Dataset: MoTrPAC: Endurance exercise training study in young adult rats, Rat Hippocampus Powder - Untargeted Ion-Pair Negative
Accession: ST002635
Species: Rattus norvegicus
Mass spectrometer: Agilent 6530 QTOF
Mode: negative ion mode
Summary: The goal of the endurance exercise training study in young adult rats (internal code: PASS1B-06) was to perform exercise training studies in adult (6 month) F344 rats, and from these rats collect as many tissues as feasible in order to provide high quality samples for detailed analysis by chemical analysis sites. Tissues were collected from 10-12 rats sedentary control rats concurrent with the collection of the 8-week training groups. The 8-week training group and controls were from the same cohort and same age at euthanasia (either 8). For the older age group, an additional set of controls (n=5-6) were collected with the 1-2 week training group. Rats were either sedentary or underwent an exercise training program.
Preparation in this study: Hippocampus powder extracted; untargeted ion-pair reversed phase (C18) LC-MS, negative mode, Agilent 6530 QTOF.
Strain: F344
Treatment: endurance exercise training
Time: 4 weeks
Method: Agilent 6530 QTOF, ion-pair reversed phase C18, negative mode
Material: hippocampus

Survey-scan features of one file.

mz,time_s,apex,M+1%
1013.062,631,2.9e3,-
693.189,631,2.5e3,-
721.296,631,1.2e3,-
695.282,632,3.3e3,-
830.189,632,3.3e3,52
874.153,632,3.3e3,37
654.004,632,2.1e3,33
515.090,632,1.9e3,-
1007.046,632,1.2e3,-
569.027,633,4.2e3,18
795.261,633,4.1e3,65
937.149,633,3.5e3,39
798.236,633,2.8e3,51
1081.381,633,2.8e3,57
1035.034,633,1.8e3,-
959.129,633,1.6e3,-
883.215,633,1.3e3,-
912.091,633,1.1e3,-
509.141,634,3.6e3,40
591.142,634,2.3e3,-
512.115,634,2.2e3,-
877.264,634,2.1e3,34
738.980,634,1.6e3,-
760.964,634,1.3e3,-
1051.001,634,1.1e3,-
792.945,637,2.5e3,-
622.990,638,4.8e3,24
521.984,638,3.9e3,-
707.969,638,3.3e3,-
685.987,638,2.4e3,-
877.923,638,2.2e3,-
771.116,638,1.6e3,-
645.006,638,1.5e3,-
686.035,639,2.0e3,-
793.098,639,1.7e3,69
543.966,639,1.5e3,-
720.964,639,1.1e3,-
708.123,640,3.1e3,51
665.154,640,2.9e3,35
771.069,642,2.3e3,-
533.174,642,1.9e3,-
910.118,642,1.2e3,-
891.109,643,3.5e3,31
828.112,643,2.4e3,41
1035.173,643,2.3e3,46
869.129,643,2.0e3,55
976.088,643,1.6e3,37
1057.154,643,1.5e3,-
463.114,643,1.3e3,-
621.037,646,3.5e3,30
482.961,646,1.8e3,-
1127.199,646,1.1e3,58
1096.579,646,1.1e3,84
751.043,647,1.6e3,-
342.045,648,3.7e3,-
1050.129,648,2.3e3,51
1072.111,648,1.8e3,-
826.011,648,1.7e3,-
775.177,648,1.5e3,-
896.327,648,1.2e3,-
191.020,648,1.2e3,-
551.200,648,1.2e3,-
302.052,649,4.9e3,-
1192.090,649,4.3e3,52
1006.166,649,4.3e3,44
1028.146,649,4.1e3,41
893.004,649,3.4e3,41
432.126,649,2.5e3,-
419.988,649,2.1e3,-
865.026,649,1.8e3,-
729.058,649,1.8e3,-
240.051,649,1.6e3,-
1170.105,649,1.6e3,-
667.125,649,1.6e3,-
558.900,649,1.3e3,-
427.022,649,1.3e3,-
747.094,649,1.2e3,-
755.076,650,4.2e3,40
827.058,650,1.9e3,28
364.025,650,1.2e3,-
1087.135,651,2.4e3,46
914.986,651,1.7e3,-
561.909,651,1.3e3,-
1109.115,651,1.2e3,69
776.110,652,1.9e3,45
1050.944,652,1.5e3,-
612.948,653,4.2e3,21
603.956,653,2.3e3,-
788.048,653,2.0e3,-
587.978,653,1.8e3,21
739.203,653,1.7e3,-
1065.896,653,1.6e3,-
728.152,653,1.5e3,-
625.940,653,1.5e3,-
1068.902,653,1.5e3,-
1078.929,654,2.9e3,36
873.026,654,1.4e3,-
549.953,655,2.6e3,-
1100.909,655,1.4e3,-
1072.930,655,1.2e3,-
1122.893,656,1.6e3,28
719.909,656,1.6e3,-
804.886,656,1.4e3,-
771.944,656,1.2e3,-
652.047,657,5.0e3,20
634.930,657,2.0e3,-
768.180,657,1.6e3,-
521.007,657,1.1e3,-
674.027,658,1.5e3,-
662.216,659,1.3e3,-
889.859,661,1.1e3,-
663.047,663,2.0e3,-
178.978,672,3.0e3,-
194.988,672,2.8e3,-
84.991,672,2.0e3,-
130.992,672,1.6e3,-
459.195,672,1.6e3,-
132.924,673,3.5e3,-
443.182,673,2.5e3,-
162.983,673,2.0e3,-
241.010,673,1.6e3,-
1146.070,674,4.1e3,43
945.133,674,2.2e3,36
1168.053,674,1.4e3,34
112.986,675,3.2e3,-
377.190,676,2.9e3,-
1131.104,676,1.1e3,61
1129.088,676,1.1e3,47
535.084,677,2.7e3,-
1082.169,677,2.2e3,112
1127.092,677,1.8e3,-
838.125,677,1.5e3,-
207.011,677,1.2e3,-
209.005,677,1.2e3,-
1104.648,677,1.1e3,83
226.995,678,2.3e3,-
1149.077,678,1.2e3,-
1106.276,680,1.1e3,41
908.041,681,1.8e3,-
892.070,681,1.7e3,36
999.317,681,1.6e3,51
1084.295,681,1.1e3,-
982.021,682,2.3e3,-
889.026,682,1.3e3,-
886.060,682,1.1e3,-
930.025,683,1.3e3,-
1015.003,683,1.1e3,55
826.783,684,1.2e3,-
161.913,686,1.2e3,-
115.921,687,2.1e3,-
830.099,688,4.5e3,21
915.076,688,1.2e3,-
937.060,688,1.2e3,-
100.934,689,1.7e3,-
914.417,689,1.4e3,-
366.265,691,4.7e3,27
372.214,691,4.5e3,22
369.241,691,1.2e3,-
399.323,692,3.1e3,35
910.148,692,1.5e3,-
932.131,692,1.2e3,-
402.298,693,3.0e3,26
339.301,693,1.8e3,-
116.928,693,1.4e3,-
612.249,694,2.5e3,36
231.944,694,1.5e3,-
477.184,700,4.2e3,30
168.989,700,3.1e3,-
131.945,701,1.5e3,-
201.023,706,1.3e3,-
357.312,708,2.2e3,27
259.001,708,1.4e3,-
387.030,709,1.3e3,-
571.852,710,1.7e3,-
115.920,710,1.7e3,-
485.334,712,1.9e3,-
244.985,713,2.9e3,-
180.990,714,1.3e3,-
343.260,717,1.6e3,-
276.992,718,1.5e3,-
1081.719,719,1.9e3,-
509.191,719,1.5e3,-
911.764,720,2.5e3,-
741.809,721,2.5e3,-
996.742,721,2.4e3,-
826.786,721,2.4e3,-
161.914,721,1.2e3,-
656.831,722,2.3e3,-
401.898,726,2.5e3,-
571.855,726,2.0e3,-
486.876,726,1.9e3,-
432.272,727,3.7e3,-
1141.343,728,3.4e3,59
357.313,728,2.1e3,21
1163.325,728,1.9e3,63
1166.696,728,1.7e3,-
836.150,728,1.2e3,-
511.017,731,1.5e3,-
141.018,731,1.2e3,-
305.021,731,1.1e3,-
469.029,732,2.7e3,-
472.003,732,2.5e3,-
387.027,732,2.3e3,-
633.035,732,1.3e3,-
143.992,732,1.2e3,-
390.001,732,1.2e3,-
551.032,733,2.0e3,-
554.005,733,1.9e3,-
389.241,733,1.5e3,-
589.978,734,2.1e3,-
629.992,734,1.5e3,44
709.022,734,1.2e3,-
505.003,735,2.5e3,-
422.998,735,1.9e3,-
219.978,735,1.3e3,-
671.981,735,1.2e3,45
713.969,735,1.2e3,48
381.010,736,3.1e3,-
545.017,736,2.8e3,-
547.991,736,2.4e3,-
217.003,736,2.2e3,-
662.991,736,1.7e3,-
621.004,736,1.7e3,33
456.997,736,1.7e3,-
627.019,736,1.7e3,-
222.952,736,1.2e3,-
463.014,737,4.8e3,19
538.999,737,2.6e3,-
498.985,737,2.0e3,-
374.993,737,1.9e3,-
119.036,737,1.5e3,-
703.003,737,1.4e3,25
541.974,737,1.4e3,-
744.994,737,1.1e3,-
465.987,738,2.5e3,-
430.330,738,2.5e3,-
507.977,738,2.2e3,-
587.005,738,2.2e3,26
299.006,738,1.6e3,-
669.004,738,1.6e3,-
468.960,738,1.5e3,-
425.972,738,1.4e3,-
623.978,738,1.3e3,-
383.984,738,1.2e3,-
541.196,738,1.2e3,-
632.965,738,1.1e3,-
380.281,738,1.1e3,-
395.882,738,1.1e3,-
580.989,739,1.8e3,-
276.991,739,1.4e3,-
386.230,739,1.3e3,-
669.011,739,1.2e3,-
501.958,739,1.1e3,-
225.927,740,3.4e3,-
583.962,740,1.1e3,-
408.055,740,1.1e3,-
650.814,742,1.2e3,-
1181.374,744,1.4e3,70
414.261,747,4.5e3,-
308.998,748,1.5e3,-
405.229,749,1.4e3,-
161.914,749,1.1e3,-
1062.020,753,2.5e3,-
1051.948,753,1.7e3,-
294.983,753,1.2e3,-
879.391,755,1.3e3,94
484.376,759,1.7e3,-
593.021,760,1.6e3,-
677.023,760,1.2e3,-
591.043,762,1.3e3,-
645.027,765,1.3e3,-
387.026,767,2.2e3,-
635.039,767,1.3e3,-
623.026,767,1.1e3,-
699.038,768,1.2e3,-
513.991,769,1.4e3,-
474.234,770,1.5e3,-
589.038,770,1.2e3,-
559.033,770,1.2e3,-
721.028,770,1.1e3,-
627.025,771,1.9e3,-
761.040,771,1.3e3,-
431.286,771,1.3e3,-
613.031,771,1.2e3,-
619.035,772,1.4e3,-
507.375,772,1.4e3,-
685.036,772,1.2e3,-
665.038,772,1.2e3,-
663.027,772,1.2e3,-
639.031,772,1.2e3,-
425.339,772,1.2e3,-
515.015,772,1.1e3,-
641.034,773,1.3e3,-
621.037,773,1.3e3,-
551.034,774,1.7e3,-
757.024,774,1.3e3,-
617.032,774,1.1e3,-
805.040,775,1.3e3,-
555.028,775,1.3e3,-
651.042,775,1.3e3,-
569.030,775,1.2e3,-
593.028,776,1.9e3,-
693.039,776,1.4e3,-
567.016,776,1.2e3,-
809.027,776,1.1e3,50
519.031,776,1.1e3,-
143.992,777,1.4e3,-
587.038,777,1.3e3,-
601.019,777,1.2e3,-
683.032,777,1.2e3,-
791.038,778,1.7e3,-
777.050,778,1.3e3,-
781.035,778,1.3e3,-
799.037,778,1.3e3,-
785.050,778,1.2e3,-
741.041,779,1.7e3,-
697.029,779,1.6e3,-
596.001,779,1.5e3,-
597.023,779,1.4e3,-
573.028,779,1.2e3,-
636.015,779,1.1e3,-
851.050,779,1.1e3,-
672.016,779,1.1e3,-
558.329,780,3.4e3,28
633.028,780,2.1e3,-
669.025,780,1.8e3,-
554.009,780,1.7e3,-
671.045,780,1.5e3,-
428.277,780,1.5e3,-
565.032,780,1.3e3,-
649.033,780,1.3e3,-
390.000,780,1.2e3,-
543.034,780,1.2e3,-
771.033,780,1.2e3,-
469.029,781,2.6e3,-
555.353,781,1.9e3,-
511.018,781,1.9e3,-
605.036,781,1.6e3,-
629.034,781,1.5e3,-
713.038,782,1.9e3,-
681.039,782,1.4e3,-
603.039,782,1.3e3,-
731.038,782,1.2e3,-
725.045,783,1.6e3,-
643.033,783,1.6e3,-
587.028,783,1.5e3,-
577.032,783,1.5e3,-
691.039,784,1.9e3,-
597.037,784,1.4e3,-
531.026,784,1.2e3,-
801.030,786,1.8e3,-
667.035,786,1.7e3,-
685.035,786,1.7e3,-
621.032,786,1.6e3,-
631.036,786,1.6e3,-
385.271,786,1.5e3,-
651.042,786,1.5e3,62
537.019,786,1.2e3,-
718.049,786,1.1e3,-
628.042,786,1.1e3,-
961.050,786,1.1e3,-
674.057,786,1.1e3,-
795.046,787,1.7e3,-
251.096,787,1.2e3,-
599.026,787,1.2e3,-
571.040,787,1.2e3,-
723.036,788,2.2e3,-
783.044,788,2.2e3,-
657.038,788,1.8e3,-
401.339,788,1.4e3,-
857.044,788,1.4e3,-
867.055,788,1.4e3,-
585.031,788,1.3e3,-
589.046,788,1.3e3,-
539.032,788,1.3e3,-
626.042,788,1.2e3,-
819.037,789,2.0e3,-
631.020,789,1.9e3,-
767.041,789,1.8e3,-
641.045,789,1.8e3,-
569.026,789,1.6e3,-
573.021,789,1.4e3,-
554.014,789,1.2e3,-
927.053,789,1.2e3,-
919.036,789,1.1e3,-
356.171,790,4.3e3,31
378.153,790,4.3e3,-
293.176,790,4.2e3,-
581.024,790,2.1e3,-
597.027,790,1.9e3,-
729.031,790,1.8e3,-
829.039,790,1.8e3,-
803.039,790,1.7e3,-
577.039,790,1.6e3,-
591.024,790,1.4e3,-
547.015,790,1.1e3,-
460.155,790,1.1e3,-
738.045,790,1.1e3,-
375.180,791,3.3e3,-
665.043,791,1.9e3,-
